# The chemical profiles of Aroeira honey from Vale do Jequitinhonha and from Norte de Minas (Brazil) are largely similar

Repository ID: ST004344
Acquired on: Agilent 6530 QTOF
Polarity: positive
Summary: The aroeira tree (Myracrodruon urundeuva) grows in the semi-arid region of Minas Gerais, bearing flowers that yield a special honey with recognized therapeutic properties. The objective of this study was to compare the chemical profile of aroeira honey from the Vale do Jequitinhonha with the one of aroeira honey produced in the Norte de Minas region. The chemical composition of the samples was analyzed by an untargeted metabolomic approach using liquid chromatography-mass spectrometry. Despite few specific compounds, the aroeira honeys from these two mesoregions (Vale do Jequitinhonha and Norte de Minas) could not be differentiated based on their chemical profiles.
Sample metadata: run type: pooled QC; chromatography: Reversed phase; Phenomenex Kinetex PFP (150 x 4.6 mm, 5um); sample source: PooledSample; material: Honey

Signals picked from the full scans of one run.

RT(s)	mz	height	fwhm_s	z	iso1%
135	290.848	1.3e4	3	-	-
135	212.851	6.7e3	4	-	-
136	429.241	1.4e4	7	1	27
137	162.076	7.9e3	4	-	-
137	380.096	8.4e4	3	1	13
138	324.130	6.1e4	4	1	14
138	306.119	3.4e4	3	1	12
138	364.121	2.6e4	3	1	20
138	342.140	1.8e5	3	1	14
138	206.103	3.4e4	3	1	10
138	110.072	1.3e4	8	1	8
138	176.092	5.2e3	4	1	12
139	318.130	3.5e4	8	-	-
139	300.119	1.7e4	8	-	-
139	301.140	1.1e4	5	1	27
139	504.192	1.0e4	5	1	23
139	188.092	5.5e3	6	-	-
139	326.145	1.1e4	6	1	17
139	238.119	1.1e4	8	-	-
139	282.109	8.3e3	8	1	17
139	116.977	6.0e3	6	-	-
140	136.931	7.1e3	5	-	-
140	118.920	5.0e3	5	-	-
141	280.140	4.3e4	4	1	13
141	281.142	5.4e3	5	-	-
141	265.024	8.2e3	3	-	-
142	265.140	6.4e3	4	-	-
143	266.161	2.7e5	3	1	12
143	219.019	1.5e4	3	-	-
143	296.134	1.4e4	5	1	15
143	154.134	1.7e4	3	1	7
143	308.135	1.5e4	4	-	-
143	385.093	1.4e4	4	1	14
143	332.146	1.2e4	3	1	21
143	198.124	8.7e3	3	-	-
143	262.130	7.4e3	3	1	16
143	435.058	7.3e3	3	-	-
143	270.967	6.9e3	4	-	-
143	337.173	5.9e3	7	-	-
143	265.051	5.6e3	3	-	-
143	216.087	5.6e3	8	-	-
143	428.178	5.1e3	3	-	-
144	234.098	5.1e4	6	1	11
144	200.045	3.5e4	5	2	16
144	149.024	2.5e4	8	-	-
144	174.969	1.6e4	3	1	9
144	494.199	1.6e4	3	1	23
144	143.019	1.4e4	3	-	-
144	252.108	7.2e3	4	-	-
144	145.010	6.5e3	3	-	-
144	157.009	6.0e3	3	-	-
144	201.007	5.9e3	7	-	-
144	295.012	5.2e3	4	-	-
144	278.124	5.1e3	4	-	-
144	114.948	5.0e3	3	-	-
144	170.034	4.9e3	5	-	-
144	130.050	7.0e4	3	1	7
144	158.997	2.3e4	5	-	-
144	922.010	8.8e3	8	-	-
144	293.085	7.7e3	2	-	-
144	247.040	5.3e3	3	-	-
144	186.969	5.0e3	3	-	-
145	281.071	3.5e4	8	2	20
145	250.093	3.0e4	3	1	11
145	232.083	8.5e3	3	-	-
145	383.115	6.7e3	4	-	-
145	480.183	5.7e3	10	-	-
145	277.001	5.0e3	6	-	-
145	203.053	2.0e5	5	1	7
145	362.098	1.2e5	2	2	27
145	533.155	2.9e4	2	2	44
145	443.124	2.3e4	2	2	40
145	259.093	1.8e4	4	-	-
145	370.090	1.8e4	2	2	31
145	371.101	1.3e4	2	-	-
145	354.108	9.8e3	2	2	55
145	277.104	8.0e3	4	-	-
145	541.148	6.5e3	2	1	53
147	191.039	2.5e4	7	2	18
147	182.034	7.6e3	7	-	-
147	491.137	5.4e3	8	-	-
148	104.108	2.9e5	3	1	6
148	525.123	1.8e4	5	1	19
148	248.113	1.2e4	8	-	-
148	329.085	8.2e3	5	1	14
148	266.124	6.6e3	7	-	-
148	347.096	2.3e5	5	1	13
148	509.149	1.5e5	5	1	18
148	309.130	4.1e4	5	1	13
148	363.071	3.1e4	5	-	-
148	342.140	2.9e4	5	1	15
148	504.193	1.8e4	8	1	22
148	353.093	1.1e4	5	-	-
148	524.150	8.4e3	6	2	48
148	110.976	7.0e3	6	-	-
149	291.120	3.7e4	6	1	15
149	273.109	2.8e4	6	1	16
149	473.127	2.3e4	4	1	23
149	115.039	1.5e4	9	-	-
149	325.114	1.3e4	6	1	20
149	468.172	7.5e3	4	-	-
149	229.072	7.3e3	7	1	15
149	170.997	6.9e3	4	-	-
149	307.103	5.2e3	9	-	-
149	635.181	5.1e3	7	1	36
149	127.039	1.3e5	6	1	8
149	289.093	2.5e4	5	1	16
149	241.071	1.9e4	6	1	14
149	235.061	1.0e4	4	1	16
149	193.050	9.6e3	5	1	12
149	135.044	6.4e3	6	-	-
149	177.055	6.2e3	4	-	-
149	169.050	5.9e3	7	-	-
149	125.024	5.7e3	5	-	-
149	757.241	4.9e3	4	1	39
150	145.050	5.4e4	6	1	7
150	271.082	3.4e4	6	-	-
150	253.072	3.0e4	5	1	14
150	123.045	1.1e4	6	-	-
150	223.061	1.1e4	6	1	15
150	181.050	1.1e4	6	-	-
150	111.045	1.0e4	7	-	-
150	199.061	9.5e3	8	-	-
150	151.039	9.5e3	5	1	15
150	165.055	9.3e3	5	1	18
150	163.060	8.5e3	6	-	-
150	139.039	8.0e3	5	1	12
150	211.061	7.6e3	5	1	18
150	225.083	7.5e3	6	-	-
150	149.060	5.3e3	5	-	-
150	567.192	5.1e3	5	1	27
150	163.040	5.0e3	7	-	-
150	379.103	5.0e3	3	1	29
150	433.135	7.6e4	4	1	21
150	109.029	5.5e4	7	1	9
150	415.124	2.8e4	5	1	20
150	264.109	2.4e4	4	1	10
150	577.177	2.2e4	4	1	32
150	360.151	2.1e4	7	1	15
150	451.145	1.7e4	4	1	18
150	595.188	1.4e4	5	1	37
150	397.113	8.9e3	4	1	25
150	207.065	7.1e3	5	-	-
150	246.098	6.1e3	5	-	-
150	247.083	5.1e3	6	-	-
151	739.230	8.2e3	5	1	38
151	471.183	5.1e3	6	1	19
152	707.222	1.3e4	3	1	25
152	116.107	7.3e3	4	-	-
152	146.082	4.5e5	4	1	6
152	128.071	4.8e4	4	1	7
152	687.176	5.5e3	7	1	31
153	671.201	4.8e4	8	1	30
153	101.080	1.3e4	4	1	13
153	162.113	8.9e3	4	-	-
153	995.306	7.2e3	6	1	46
153	833.254	1.4e4	6	1	41
154	381.081	8.6e4	13	1	15
154	365.107	1.0e6	12	1	15
154	292.088	1.2e4	3	1	18
154	328.107	1.0e4	4	-	-
155	451.112	6.8e3	4	2	38
155	310.098	6.5e3	4	-	-
155	614.181	6.4e3	4	2	59
155	337.112	6.3e3	3	-	-
155	244.065	6.1e3	4	-	-
155	435.134	5.5e3	4	2	41
155	335.094	5.5e3	4	-	-
155	160.097	5.5e4	3	1	8
155	443.124	2.9e4	4	2	38
155	258.111	2.6e4	4	1	11
155	277.090	7.2e3	3	-	-
155	232.126	5.2e3	8	-	-
156	851.264	1.2e4	8	1	37
156	695.207	1.2e4	4	2	58
156	148.097	1.1e4	3	-	-
156	532.137	5.3e3	9	2	43
157	118.087	3.9e5	4	1	6
157	458.187	8.2e3	4	1	22
157	1020.329	6.6e3	5	1	65
158	620.241	3.8e5	3	1	24
158	116.071	2.0e5	4	1	6
158	707.221	5.5e3	3	1	32
158	1036.305	1.2e4	5	2	76
158	782.293	7.8e3	4	1	39
158	1280.401	6.0e3	5	2	84
159	1028.319	1.9e4	5	2	83
159	784.221	1.1e4	6	2	72
159	1031.327	9.0e3	5	1	39
159	709.199	8.3e3	7	1	29
159	1020.831	7.0e3	5	2	61
159	768.246	6.6e3	7	2	80
159	527.160	4.1e5	9	1	17
159	776.235	3.6e4	6	2	61
159	543.133	2.4e4	10	1	25
159	296.126	1.0e4	4	1	15
160	524.150	3.7e4	8	2	38
160	1109.345	8.6e3	4	2	82
160	277.090	8.2e3	4	-	-
160	516.162	6.0e3	9	2	54
160	381.080	3.2e4	9	1	13
160	335.096	1.5e4	4	1	15
160	857.260	1.2e4	4	2	78
161	365.107	5.7e5	15	1	12
161	605.177	1.1e4	4	2	45
161	349.110	1.1e4	24	-	-
161	439.142	6.1e3	3	-	-
161	689.211	5.2e4	11	1	27
161	497.148	1.8e4	4	1	19
161	174.113	1.2e4	2	-	-
161	216.123	1.2e4	6	1	16
161	409.133	6.9e3	3	-	-
161	547.145	6.7e3	10	-	-
161	326.136	4.9e3	3	-	-
162	443.124	2.8e4	7	2	37
162	168.066	1.8e4	3	-	-
162	353.092	1.1e4	5	2	25
162	321.116	1.0e4	13	1	19
162	378.176	6.6e3	5	-	-
162	138.056	7.9e5	4	1	8
162	272.066	2.9e4	8	2	24
162	128.071	1.6e4	10	1	10
162	559.096	6.4e3	5	1	27
162	277.002	5.8e3	11	-	-
163	260.114	3.9e5	9	1	12
163	278.124	1.1e5	9	1	14
163	162.113	5.1e4	4	1	9
163	160.037	1.7e4	3	-	-
163	232.121	1.6e4	9	-	-
163	214.108	1.1e4	9	1	15
163	116.047	7.6e3	3	-	-
163	362.098	2.4e4	10	2	31
163	191.039	2.0e4	20	2	18
163	242.103	1.9e4	10	1	13
163	281.071	1.6e4	16	2	18
163	300.106	1.3e4	6	1	15
163	182.034	8.6e3	19	-	-
163	263.061	5.6e3	8	2	33
163	174.969	4.8e3	25	-	-
164	130.087	2.0e4	5	1	11
164	186.969	7.5e3	24	-	-
164	385.092	6.7e3	24	-	-
164	349.072	6.3e3	23	-	-
164	200.045	1.1e4	15	2	17
164	170.997	8.9e3	26	-	-
164	158.997	7.2e3	28	-	-
164	707.222	5.3e3	8	-	-
164	201.007	5.1e3	26	-	-
165	216.980	5.3e3	23	-	-
166	259.040	7.0e3	21	1	14
166	155.021	6.2e3	23	-	-
166	106.066	5.3e3	3	-	-
167	143.019	5.0e3	20	-	-
167	157.008	7.7e3	29	-	-
168	115.039	7.6e3	15	-	-
169	292.140	9.7e3	10	1	14
169	215.050	7.7e3	6	2	19
169	112.051	7.6e3	5	-	-
169	111.045	1.3e4	6	-	-
169	125.021	5.3e3	6	-	-
169	189.010	5.1e3	9	-	-
170	233.064	6.8e4	6	1	8
170	296.076	8.0e3	6	2	28
170	139.040	6.7e3	4	-	-
170	206.045	5.6e3	7	2	19
172	395.116	4.1e4	7	1	16
172	319.101	5.0e3	22	1	16
172	217.069	6.6e3	21	-	-
173	379.122	5.8e4	18	-	-
173	440.177	1.1e4	12	1	24
173	541.174	9.0e3	12	1	26
173	363.090	2.0e4	7	1	17
174	381.144	6.5e3	218	-	-
174	236.150	2.2e4	7	1	14
174	110.976	1.3e4	38	-	-
175	108.045	2.1e4	8	1	10
176	347.096	4.9e4	16	1	14
176	291.106	1.0e4	9	1	18
176	380.126	8.4e3	19	-	-
176	232.134	6.0e3	148	-	-
177	144.102	4.4e4	6	1	9
178	203.053	5.9e4	28	1	7
178	345.080	9.1e3	6	1	16
178	435.058	5.3e3	31	-	-
178	126.092	5.2e3	10	-	-
178	126.056	7.1e3	7	-	-
179	169.008	4.8e3	28	-	-
179	289.091	8.8e3	26	1	14
180	335.096	1.1e4	5	1	15
181	317.086	6.7e3	7	1	18
181	305.085	5.6e3	16	-	-
182	321.117	1.4e4	5	1	17
182	317.121	1.2e4	5	1	18
186	130.087	1.7e4	5	1	11
187	407.116	5.1e3	6	1	24
187	136.062	7.0e4	4	1	7
188	119.036	7.7e3	5	-	-
188	302.122	1.5e4	6	1	17
188	245.064	7.3e3	5	-	-
189	262.129	2.3e5	8	1	13
189	216.124	2.3e4	9	-	-
189	280.140	3.6e4	9	1	14
189	275.074	1.1e4	21	1	13
189	234.136	8.4e3	10	-	-
190	244.119	1.6e4	9	-	-
190	123.056	8.2e3	5	-	-
192	218.139	1.2e4	5	1	13
192	124.040	8.7e3	4	-	-
197	144.102	4.4e4	4	1	8
199	261.095	4.8e3	4	-	-
200	301.141	3.8e4	4	-	-
200	106.066	8.4e3	3	-	-
200	259.079	7.5e3	4	-	-
200	150.027	5.4e3	4	-	-
201	146.118	5.1e3	5	-	-
201	245.064	1.4e4	4	1	11
201	146.117	7.0e3	4	-	-
202	218.139	1.9e5	3	1	11
202	236.150	4.7e4	3	1	13
202	128.071	2.6e4	3	-	-
202	294.102	9.7e3	4	-	-
202	124.040	9.6e3	3	1	11
202	398.203	8.7e3	4	1	24
202	442.192	8.0e3	3	1	26
203	238.072	2.6e4	3	1	14
203	303.069	1.7e4	4	1	12
203	256.082	1.6e4	3	1	16
203	130.050	1.4e4	3	-	-
203	383.145	1.3e4	3	-	-
203	110.061	1.0e4	3	-	-
203	407.116	8.6e3	3	1	18
203	158.118	8.5e3	3	-	-
203	226.072	7.1e3	3	-	-
203	491.139	6.9e3	3	1	20
203	399.141	6.0e3	3	-	-
203	360.165	5.6e3	3	1	28
203	437.126	5.1e3	3	1	19
203	314.086	6.8e4	3	1	10
203	274.093	1.2e4	2	-	-
203	296.075	5.8e3	3	-	-
203	361.111	5.6e3	5	1	23
203	331.099	4.9e3	5	-	-
204	338.124	3.0e4	4	1	16
204	329.085	2.5e4	6	1	15
209	116.977	5.3e3	180	-	-
215	106.066	7.2e3	4	-	-
222	314.085	6.7e3	10	-	-
227	106.066	4.9e3	6	1	13
232	118.921	8.5e3	191	-	-
234	338.124	1.7e4	23	-	-
236	106.066	6.3e3	7	-	-
237	275.111	6.8e3	10	1	13
251	106.066	8.7e3	3	-	-
251	149.024	6.8e4	5	1	13
251	301.142	4.5e4	5	1	19
252	922.010	2.5e4	10	1	24
256	413.267	7.6e3	136	-	-
257	121.051	1.1e4	95	-	-
259	268.105	1.4e4	12	1	15
261	136.062	2.6e4	11	-	-
262	106.066	7.6e3	3	-	-
262	302.145	5.9e3	4	1	17
270	106.066	5.4e3	6	-	-
279	136.931	1.1e4	193	-	-
281	136.062	4.0e4	7	1	8
282	268.105	2.4e4	6	1	14
286	301.142	3.9e4	4	1	19
286	106.065	6.1e3	5	1	13
290	327.128	1.1e4	21	1	20
292	326.124	6.1e4	23	-	-
292	344.135	2.5e4	26	-	-
293	146.060	3.2e4	8	1	11
301	165.055	3.2e4	8	1	13
301	136.076	1.2e5	8	1	10
301	119.050	2.9e4	7	1	11
301	147.044	1.6e4	7	1	16
301	121.062	9.4e3	8	-	-
301	329.085	7.1e3	11	1	18
302	123.044	7.2e4	7	1	8
302	182.082	7.9e3	8	1	21
303	106.066	6.2e3	3	-	-
308	294.156	1.5e4	36	-	-
308	230.139	4.9e3	23	-	-
309	276.145	5.8e4	24	1	17
309	275.110	5.2e3	13	-	-
311	258.134	5.1e3	16	-	-
313	106.066	7.5e3	6	1	14
324	121.051	1.1e4	32	-	-
326	232.153	1.5e4	6	-	-
327	146.060	4.5e4	6	1	12
329	338.124	1.8e4	6	-	-
333	383.145	2.0e4	7	1	23
334	152.057	8.2e3	6	-	-
334	137.046	7.5e3	6	-	-
336	289.090	6.2e3	6	-	-
338	121.063	2.0e4	4	1	11
340	275.111	1.5e4	6	1	11
342	146.061	5.1e3	5	-	-
344	174.055	2.9e4	5	1	13
348	383.146	5.8e3	5	1	31
